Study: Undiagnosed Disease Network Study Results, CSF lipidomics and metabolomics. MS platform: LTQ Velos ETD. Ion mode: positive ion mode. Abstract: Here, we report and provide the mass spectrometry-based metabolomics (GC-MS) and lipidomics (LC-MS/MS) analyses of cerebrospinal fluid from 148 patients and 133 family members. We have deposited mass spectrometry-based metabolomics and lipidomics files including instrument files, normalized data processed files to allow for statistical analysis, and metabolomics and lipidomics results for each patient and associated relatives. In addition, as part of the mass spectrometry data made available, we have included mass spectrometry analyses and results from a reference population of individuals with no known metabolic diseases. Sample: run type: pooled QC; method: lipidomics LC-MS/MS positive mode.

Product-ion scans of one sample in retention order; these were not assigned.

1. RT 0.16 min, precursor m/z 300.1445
225.2036[5]
240.1188[11]
241.1749[4]
254.2890[7]
258.1677[5]
264.2403[8]
282.1157[34]
283.1336[100]

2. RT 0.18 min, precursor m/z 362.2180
97.1170[10]
99.1113[12]
123.1337[8]
157.1235[16]
232.1053[6]
302.1506[14]
303.2877[12]
327.2269[17]
344.3629[21]
345.2061[100]

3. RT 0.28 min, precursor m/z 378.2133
97.0646[78]
99.0441[100]
104.9314[36]
113.0599[62]
115.0758[51]
123.0807[54]
141.0917[56]
293.2112[35]
342.9352[36]
373.0328[34]

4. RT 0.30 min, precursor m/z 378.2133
97.1012[29]
99.1188[47]
101.1397[28]
113.0853[40]
115.0947[42]
248.1253[31]
334.0483[27]
343.2206[36]
360.2078[85]
361.2178[100]

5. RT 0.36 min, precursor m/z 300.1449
225.1089[4]
237.2622[2]
240.1477[2]
241.0465[2]
254.1767[4]
255.2709[2]
265.0330[2]
282.2658[13]
283.1438[41]
300.1458[100]

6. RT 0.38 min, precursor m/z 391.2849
113.0812[33]
149.0087[100]
149.9745[46]
167.0647[21]
262.2118[17]
279.1707[40]
280.1202[62]
351.1140[25]
374.2947[32]
375.2610[40]

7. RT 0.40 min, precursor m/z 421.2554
323.0847[7]
333.2932[12]
339.1424[9]
361.1929[26]
363.2066[21]
375.3073[12]
377.1804[13]
385.1952[16]
403.2938[100]
404.2835[17]

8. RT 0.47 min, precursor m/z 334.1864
97.0490[34]
109.1170[21]
113.0990[27]
149.1454[23]
157.1555[25]
169.1427[24]
171.1139[31]
299.0639[34]
316.1790[24]
317.1404[100]

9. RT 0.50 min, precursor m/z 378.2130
99.0938[23]
113.1000[30]
115.1294[21]
123.1322[20]
157.1856[22]
248.2390[35]
318.2684[16]
343.2392[29]
360.2070[93]
361.1872[100]

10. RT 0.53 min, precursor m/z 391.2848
148.9908[100]
150.0673[53]
167.1817[24]
262.1525[18]
279.1048[48]
280.1620[85]
351.1832[18]
357.2648[16]
374.2400[45]
375.1455[60]

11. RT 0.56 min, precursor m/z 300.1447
169.0869[5]
237.1776[9]
240.1602[7]
241.0423[5]
242.2825[5]
254.1798[13]
264.1523[13]
273.3107[5]
282.1627[54]
283.2205[100]

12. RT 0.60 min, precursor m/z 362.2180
101.1290[6]
113.1422[11]
123.1378[12]
157.0638[7]
285.1241[6]
299.1571[8]
301.9596[16]
303.0651[9]
327.1746[16]
345.2145[100]

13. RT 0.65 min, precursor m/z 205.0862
68.9540[7]
116.1062[6]
145.1916[14]
147.1501[57]
149.1614[100]
161.1805[20]
164.1067[20]
177.2211[92]
187.2159[88]
187.8881[11]

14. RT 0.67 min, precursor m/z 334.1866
97.0759[49]
99.1049[22]
113.0696[31]
115.1146[26]
149.1493[23]
169.1693[25]
171.0712[50]
299.2022[22]
316.0926[39]
317.0776[100]

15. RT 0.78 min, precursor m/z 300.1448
123.1621[2]
199.1324[4]
241.0883[4]
242.1581[3]
254.2739[4]
255.3101[3]
265.1939[3]
282.2627[18]
283.1685[54]
300.1423[100]

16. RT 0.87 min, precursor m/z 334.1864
97.1162[26]
101.1072[23]
109.1421[25]
115.1520[28]
149.1667[21]
167.1361[20]
169.1484[25]
171.0784[35]
316.1118[31]
317.1428[100]

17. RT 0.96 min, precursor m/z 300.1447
177.0908[5]
184.1074[5]
226.2414[6]
237.2445[13]
239.9238[9]
241.0735[12]
254.2406[15]
255.3035[11]
265.2613[13]
283.1953[100]

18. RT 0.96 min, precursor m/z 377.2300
123.0804[55]
125.0582[20]
127.9873[23]
151.1129[20]
169.0841[23]
217.8851[17]
235.0626[25]
261.0436[80]
279.0546[100]
296.8645[21]

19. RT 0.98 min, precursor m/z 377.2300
123.1460[12]
169.1134[12]
195.1944[10]
289.2055[15]
317.0364[48]
319.1352[23]
341.3231[15]
342.2451[13]
359.3056[100]
360.1954[30]

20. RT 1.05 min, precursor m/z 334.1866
97.0921[39]
99.1289[27]
101.0570[51]
113.0252[41]
115.1012[30]
167.0574[26]
171.0439[37]
299.2370[28]
316.2993[40]
317.1807[100]

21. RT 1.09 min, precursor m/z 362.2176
99.0880[16]
113.1395[10]
115.1570[7]
157.1132[12]
232.2652[8]
302.1189[15]
303.1090[8]
327.2498[21]
344.2392[27]
345.1685[100]

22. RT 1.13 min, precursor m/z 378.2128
97.0698[31]
101.0477[23]
113.1300[22]
141.0738[23]
248.2321[25]
318.0118[34]
320.0789[27]
343.2505[38]
360.2491[73]
361.2292[100]

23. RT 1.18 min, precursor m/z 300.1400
219.1668[3]
237.2096[4]
240.2959[3]
241.0497[5]
254.1964[6]
257.0574[4]
264.1303[6]
265.1487[12]
282.1667[37]
283.1452[100]

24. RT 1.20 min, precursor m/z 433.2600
318.9448[19]
320.9762[40]
322.9578[35]
345.2343[15]
373.2204[36]
375.1545[17]
397.2943[32]
398.2575[17]
415.2365[100]
416.2453[87]

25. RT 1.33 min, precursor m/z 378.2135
97.0644[100]
99.0439[90]
101.0597[78]
113.0591[49]
123.0805[82]
141.0915[70]
142.0987[59]
157.0865[56]
290.2542[42]
360.1112[85]

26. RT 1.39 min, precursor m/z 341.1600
123.1662[24]
181.1635[32]
183.1603[39]
209.0934[100]
211.1688[27]
253.1175[32]
267.1670[34]
281.0804[49]
295.2623[23]
323.2206[99]

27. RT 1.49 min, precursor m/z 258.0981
186.0511[5]
195.1530[5]
212.2096[3]
213.1344[4]
223.1755[9]
240.1606[28]
241.1879[100]

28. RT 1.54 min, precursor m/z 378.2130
97.1175[21]
98.9943[28]
113.0529[20]
115.1083[35]
141.1413[24]
248.2061[21]
318.0626[36]
343.1749[29]
360.1860[84]
361.2457[100]

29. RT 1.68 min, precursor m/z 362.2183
97.0853[8]
101.1209[11]
111.1408[7]
113.1113[13]
157.1553[20]
302.1809[10]
303.1856[9]
327.1647[16]
344.2436[15]
345.1833[100]

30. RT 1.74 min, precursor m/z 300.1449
210.2540[7]
226.1782[7]
240.1329[6]
257.0468[5]
257.9468[7]
259.0768[4]
265.0689[5]
271.8719[5]
282.1817[43]
283.1647[100]

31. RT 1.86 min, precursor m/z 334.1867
97.0800[38]
99.0910[24]
101.1158[52]
113.1182[29]
157.1027[23]
169.1376[35]
171.1377[29]
299.0815[36]
316.2967[38]
317.1348[100]

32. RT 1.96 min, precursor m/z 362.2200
97.0633[11]
99.0770[13]
113.0886[12]
285.1751[13]
302.0284[11]
303.0828[12]
319.2123[9]
327.1538[18]
344.2810[21]
345.1588[100]

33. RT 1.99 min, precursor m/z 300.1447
184.2213[5]
236.1942[5]
237.2390[7]
240.0705[9]
241.0223[12]
254.2929[6]
265.1156[14]
271.1703[5]
282.0166[36]
283.0849[100]

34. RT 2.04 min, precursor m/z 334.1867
97.0880[29]
101.0102[28]
113.1091[21]
115.0756[29]
149.0856[19]
169.1914[31]
171.1261[43]
299.2549[19]
316.1451[27]
317.1961[100]

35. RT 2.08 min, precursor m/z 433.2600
321.0034[23]
322.9826[24]
345.1936[20]
373.2896[25]
389.2763[13]
391.0804[14]
396.8911[17]
405.7515[13]
415.2749[100]
416.1913[74]

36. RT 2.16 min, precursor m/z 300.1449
220.0078[4]
237.0818[13]
240.2391[8]
240.9547[10]
254.2824[10]
258.2615[4]
265.0601[7]
269.1253[6]
282.2137[55]
283.0948[100]

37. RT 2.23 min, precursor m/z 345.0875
201.1891[7]
285.1539[10]
287.2498[9]
299.1828[22]
309.2528[15]
313.0962[12]
317.1996[9]
326.1986[12]
327.1899[100]
328.2404[51]

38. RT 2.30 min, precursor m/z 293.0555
197.0554[36]
215.0704[98]
243.0023[15]
261.0448[100]
275.0227[54]

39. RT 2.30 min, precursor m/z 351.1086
115.0937[14]
133.1040[8]
143.0890[17]
164.1247[7]
171.1202[100]
172.1221[10]
192.0959[14]
210.1311[7]
324.3746[6]
341.6792[6]

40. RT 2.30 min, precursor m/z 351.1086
171.1846[100]
172.1885[16]
191.1348[11]
210.1198[29]
211.2363[24]
218.2663[98]
287.3165[10]
293.0295[46]
308.2232[23]
333.3124[65]

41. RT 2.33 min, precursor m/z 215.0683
71.0605[6]
83.0847[17]
97.0132[10]
101.0673[23]
119.0464[100]
137.1217[3]
165.0476[11]
197.0889[4]

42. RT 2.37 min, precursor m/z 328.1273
89.1010[18]
133.1367[45]
177.1055[18]
178.1855[22]
222.2203[21]
283.2049[15]
284.1890[14]
285.3454[10]
310.1689[34]
311.1962[100]

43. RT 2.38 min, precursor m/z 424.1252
114.1398[7]
132.0412[100]
210.1409[8]
293.1029[5]
311.1936[4]
381.3780[4]
406.4542[21]
407.3647[14]
415.2072[18]
415.8350[9]

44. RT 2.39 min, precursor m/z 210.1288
191.1368[25]
192.1418[100]
193.0928[46]

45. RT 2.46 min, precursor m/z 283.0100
89.0807[8]
133.0385[15]
166.1258[1]
177.1157[14]
195.2040[3]
221.1528[1]
223.1154[3]
239.1201[2]
265.1451[3]
283.0077[100]

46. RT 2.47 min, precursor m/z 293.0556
197.0508[43]
215.0634[100]
243.0223[17]
261.0410[100]
275.0298[64]

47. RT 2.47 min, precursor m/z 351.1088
104.9922[100]
115.0942[11]
143.0885[6]
171.1203[40]
172.1234[7]
173.0931[8]
186.9957[98]
192.0955[6]
237.1090[9]
238.0531[9]

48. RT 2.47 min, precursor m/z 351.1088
171.1987[5]
218.1660[4]
237.0202[7]
237.9895[5]
268.9561[100]
333.2747[4]

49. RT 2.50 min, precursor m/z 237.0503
118.9693[17]
163.1780[6]
171.2082[4]
173.0916[7]
177.1861[4]
179.1293[8]
205.0766[100]
219.1457[19]
220.1748[8]

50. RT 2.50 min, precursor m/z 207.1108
107.0558[21]
111.0554[19]
135.0532[23]
143.1427[42]
161.2120[43]
164.0379[26]
165.2135[18]
174.1038[16]
179.1661[100]
189.1772[71]

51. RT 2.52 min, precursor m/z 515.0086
104.9923[33]
186.9958[100]
268.9992[49]

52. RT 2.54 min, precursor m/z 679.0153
104.9922[11]
186.9956[49]
268.9989[100]

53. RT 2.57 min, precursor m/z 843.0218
514.9576[16]
596.9589[5]
678.9409[100]
760.9457[38]

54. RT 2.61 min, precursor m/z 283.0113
133.0841[94]
169.2128[9]
177.0641[100]
195.1666[29]
209.1797[21]
221.0061[22]
223.1497[26]
239.0756[20]
251.2245[12]
265.2109[52]

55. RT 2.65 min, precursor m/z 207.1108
121.1372[20]
131.1497[25]
133.0305[14]
135.1088[32]
161.1039[21]
163.1897[12]
164.1485[39]
165.1142[56]
189.1465[100]
190.1804[15]

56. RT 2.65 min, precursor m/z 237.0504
104.1378[5]
118.9821[6]
131.1573[3]
163.1314[25]
173.1084[4]
177.0593[4]
179.1854[3]
191.0511[4]
204.9911[100]
219.1365[33]

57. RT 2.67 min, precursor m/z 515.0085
104.9922[32]
186.9956[100]
268.9989[46]

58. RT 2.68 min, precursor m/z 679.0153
104.9922[12]
186.9957[50]
268.9990[100]

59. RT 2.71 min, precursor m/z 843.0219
514.9818[17]
596.9965[5]
677.6683[3]
679.0011[100]
760.9854[38]

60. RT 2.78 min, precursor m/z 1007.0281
678.9704[7]
761.0015[5]
842.2645[13]
843.0449[100]
924.9707[25]

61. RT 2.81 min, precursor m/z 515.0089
104.9923[32]
186.9958[100]
268.9991[45]

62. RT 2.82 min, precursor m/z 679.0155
104.9922[10]
186.9958[50]
268.9991[100]

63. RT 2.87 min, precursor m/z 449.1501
260.9927[10]
337.0244[56]
393.0871[100]
449.1458[18]

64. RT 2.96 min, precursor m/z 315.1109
128.9529[15]
187.1119[100]
219.0374[15]
233.1149[15]
241.0968[35]
255.1120[37]
269.1883[21]
280.8058[14]
283.0102[62]
283.1095[52]

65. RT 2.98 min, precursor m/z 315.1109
187.1258[33]
255.2855[42]
257.1607[20]
269.2366[56]
271.2040[18]
273.1335[20]
279.1812[21]
283.0722[66]
297.1920[100]
298.2507[28]

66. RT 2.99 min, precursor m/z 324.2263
210.2150[4]
212.1352[17]
249.1671[100]
254.1172[24]
256.1373[3]
306.1884[8]
307.1863[7]

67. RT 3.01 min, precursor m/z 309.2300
59.0397[11]
115.1283[9]
117.0556[89]
175.1330[100]
193.1263[30]
233.2455[45]
249.1201[13]
251.1569[36]
277.1544[8]
291.1277[57]

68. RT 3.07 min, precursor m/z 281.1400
148.0596[12]
174.1491[5]
188.0903[7]
189.0966[7]
205.1056[21]
206.1116[21]
220.1166[48]
221.1228[100]
249.1178[12]
281.1361[26]

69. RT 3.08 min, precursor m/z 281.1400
148.1378[11]
205.1277[21]
206.1253[19]
220.2372[7]
221.1351[22]
235.2001[6]
245.2174[7]
248.1519[48]
249.1376[100]
263.1577[45]

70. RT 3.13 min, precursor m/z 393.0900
333.1997[4]
336.9863[100]
337.7305[3]
375.1977[11]
393.0849[44]

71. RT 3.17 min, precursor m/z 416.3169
172.1026[9]
283.2003[2]
356.3036[2]
357.1556[3]
358.2955[2]
380.6532[2]
381.3411[4]
398.2563[7]
399.2082[21]
416.3195[100]

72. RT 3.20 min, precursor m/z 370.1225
156.1029[8]
167.1129[7]
294.1229[12]
311.2893[49]
312.3139[29]
322.1865[100]
338.1228[31]
351.3386[5]
352.2318[10]
353.3038[10]

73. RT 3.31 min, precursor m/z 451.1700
165.0314[9]
231.0787[5]
321.0291[3]
331.1310[67]
339.0399[9]
369.1829[6]
377.0923[30]
387.1939[56]
395.1025[100]
433.1544[49]

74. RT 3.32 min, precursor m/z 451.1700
331.1654[5]
387.1798[53]
391.1777[3]
395.0838[100]
433.1816[53]

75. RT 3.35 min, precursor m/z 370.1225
156.0997[6]
202.1569[4]
294.1010[16]
311.2379[4]
312.3483[3]
322.1620[100]
323.0948[4]
338.0930[44]
352.2346[7]
353.2891[7]

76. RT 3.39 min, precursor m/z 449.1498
147.1167[4]
260.9928[20]
269.1303[4]
337.0244[57]
393.0870[100]
449.1436[24]

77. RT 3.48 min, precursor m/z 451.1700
165.0314[15]
231.0785[8]
313.1207[5]
331.1310[100]
339.0400[13]
369.1832[8]
377.0922[41]
387.1938[55]
395.1024[89]
433.1544[49]

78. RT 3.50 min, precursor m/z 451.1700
331.1873[5]
387.2062[53]
391.2086[3]
395.1110[100]
433.1511[48]

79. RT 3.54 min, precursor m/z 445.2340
313.3311[21]
329.1805[12]
357.2627[12]
385.1479[46]
387.0757[33]
409.1838[18]
410.2518[12]
427.2243[89]
428.3935[100]
429.2399[63]

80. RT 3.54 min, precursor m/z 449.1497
260.9929[19]
269.1318[6]
337.0244[56]
393.0866[100]
449.1433[24]

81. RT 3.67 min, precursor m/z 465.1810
331.1604[4]
377.1661[3]
387.2162[62]
409.1188[63]
433.1500[100]
447.2978[3]

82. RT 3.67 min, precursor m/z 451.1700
165.0315[17]
231.0788[9]
321.0296[7]
331.1312[100]
339.0399[14]
369.1834[8]
377.0924[43]
387.1941[55]
395.1027[92]
433.1546[51]

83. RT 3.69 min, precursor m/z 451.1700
331.1694[4]
387.1935[52]
395.0813[100]
395.7675[3]
433.1523[49]

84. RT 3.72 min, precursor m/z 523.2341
337.1996[5]
365.3317[5]
379.2808[6]
393.2719[7]
463.1730[32]
465.1865[100]
479.2065[7]
487.3437[5]
505.2962[32]
506.3160[10]

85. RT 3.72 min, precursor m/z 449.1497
147.1177[4]
181.0625[11]
260.9926[25]
269.1302[30]
337.0240[64]
353.1871[17]
371.1985[15]
392.1109[25]
393.0844[100]
399.1476[7]

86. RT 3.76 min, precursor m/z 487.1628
405.3480[22]
411.3987[44]
426.9099[44]
429.2698[28]
431.1639[27]
451.2485[23]
468.4264[23]
469.2689[100]
470.3259[21]
481.9677[36]

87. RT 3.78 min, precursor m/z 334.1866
101.0496[40]
113.0292[27]
115.1127[26]
149.0048[22]
169.1163[30]
171.0981[42]
257.1328[20]
299.1612[20]
316.2311[75]
317.1970[100]

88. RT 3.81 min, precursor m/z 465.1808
331.1440[4]
387.1870[65]
409.1468[34]
433.1883[100]

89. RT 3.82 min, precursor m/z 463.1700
275.0087[17]
351.0401[20]
407.1029[100]
463.1660[37]

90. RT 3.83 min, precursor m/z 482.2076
133.0860[48]
195.0423[19]
197.0582[26]
230.0947[100]
286.1565[28]
331.1302[19]
386.2097[61]
404.2208[27]
426.1180[23]
465.1625[19]

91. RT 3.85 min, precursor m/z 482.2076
404.3493[6]
422.2045[3]
439.7234[4]
450.2746[3]
464.4977[21]
465.2434[100]

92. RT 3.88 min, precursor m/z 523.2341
435.3325[3]
463.2425[14]
465.2048[100]
479.1013[3]
505.2633[6]
506.4744[9]

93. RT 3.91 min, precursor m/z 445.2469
271.2098[54]
357.1823[13]
371.2264[15]
385.3712[14]
387.2118[25]
399.0926[25]
409.2065[21]
427.1320[100]
428.3065[43]
429.1730[54]

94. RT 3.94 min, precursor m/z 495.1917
369.1860[14]
439.1096[100]
495.1962[24]

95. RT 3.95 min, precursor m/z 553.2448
409.2664[5]
465.3046[8]
493.3225[12]
495.2480[100]
534.6107[6]
535.3175[18]
536.3871[3]
553.2437[33]

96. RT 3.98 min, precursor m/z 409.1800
331.1519[59]
353.1704[3]
377.1061[100]
391.2727[10]

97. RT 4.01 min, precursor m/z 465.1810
331.1746[4]
387.1979[63]
409.1393[43]
433.1786[100]

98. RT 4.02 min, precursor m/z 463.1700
275.0088[16]
351.0401[20]
407.1030[100]
463.1672[46]

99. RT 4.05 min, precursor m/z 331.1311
101.1171[5]
175.0098[67]
181.0117[8]
227.0428[9]
231.0811[43]
275.0746[100]
301.0741[3]
313.0124[11]
314.1690[3]

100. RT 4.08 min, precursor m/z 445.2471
255.1861[13]
385.2648[12]
387.3107[10]
403.3332[18]
410.2841[11]
426.2680[9]
427.3318[58]
428.4412[100]
429.2752[37]
436.8936[22]

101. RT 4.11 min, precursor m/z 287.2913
128.1666[14]
147.0702[100]
269.1658[4]

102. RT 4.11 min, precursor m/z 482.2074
116.9681[35]
133.0866[100]
149.0922[45]
177.1103[40]
200.8407[34]
283.1748[41]
351.9413[36]
407.6776[38]
433.1569[37]
465.1701[44]

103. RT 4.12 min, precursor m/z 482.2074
422.2265[4]
464.4612[11]
465.2738[100]

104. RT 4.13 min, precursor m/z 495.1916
369.1949[15]
439.1002[100]
495.1948[22]

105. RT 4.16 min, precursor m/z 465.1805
331.1664[4]
387.2168[64]
409.1519[37]
433.1782[100]

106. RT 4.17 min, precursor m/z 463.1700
275.0085[14]
351.0400[21]
407.1028[100]
463.1656[28]

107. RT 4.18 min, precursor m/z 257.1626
159.1347[22]
197.0607[4]
211.1895[4]
215.1882[2]
221.2136[2]
225.2435[2]
229.1380[2]
239.0912[13]
240.1778[3]
257.1592[100]

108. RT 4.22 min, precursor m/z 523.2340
445.2783[3]
463.3037[3]
465.1644[100]
485.3612[3]
495.2879[4]
505.2425[12]

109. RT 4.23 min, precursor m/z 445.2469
313.1775[44]
341.2961[37]
343.1534[38]
373.2881[37]
385.1458[85]
387.2108[37]
399.4218[35]
427.3931[72]
428.3429[100]
429.2038[91]

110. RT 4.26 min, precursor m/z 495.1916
369.2091[14]
439.1650[100]

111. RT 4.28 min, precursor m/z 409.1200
331.1594[65]
377.1119[100]
377.7801[3]

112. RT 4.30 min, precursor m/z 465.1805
331.1073[4]
387.1868[64]
409.0907[57]
433.1552[100]
433.7673[3]

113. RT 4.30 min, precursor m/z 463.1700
275.0086[13]
351.0400[21]
407.1028[100]
463.1657[27]

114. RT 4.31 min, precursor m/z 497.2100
97.0050[18]
167.0472[7]
189.0317[24]
197.0580[43]
241.0634[13]
245.0945[100]
301.1572[29]
401.2101[46]
419.2204[11]
447.1712[10]

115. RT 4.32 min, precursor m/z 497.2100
197.0621[13]
401.2215[42]
419.1873[100]
440.1454[6]
441.1552[9]
447.1450[23]
465.1815[56]
479.1889[26]

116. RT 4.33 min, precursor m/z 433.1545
321.0476[15]
347.1277[4]
377.1192[100]
387.1818[3]
388.2001[4]

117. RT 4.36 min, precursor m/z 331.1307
83.0592[11]
101.0525[4]
175.0120[67]
181.0199[7]
227.0468[8]
231.0535[43]
275.0501[100]
313.1390[5]

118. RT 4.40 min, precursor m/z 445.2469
331.2628[31]
385.3071[39]
387.4122[51]
394.1249[39]
399.4510[29]
404.1609[48]
415.7007[65]
427.2766[65]
428.3285[48]
429.1896[100]
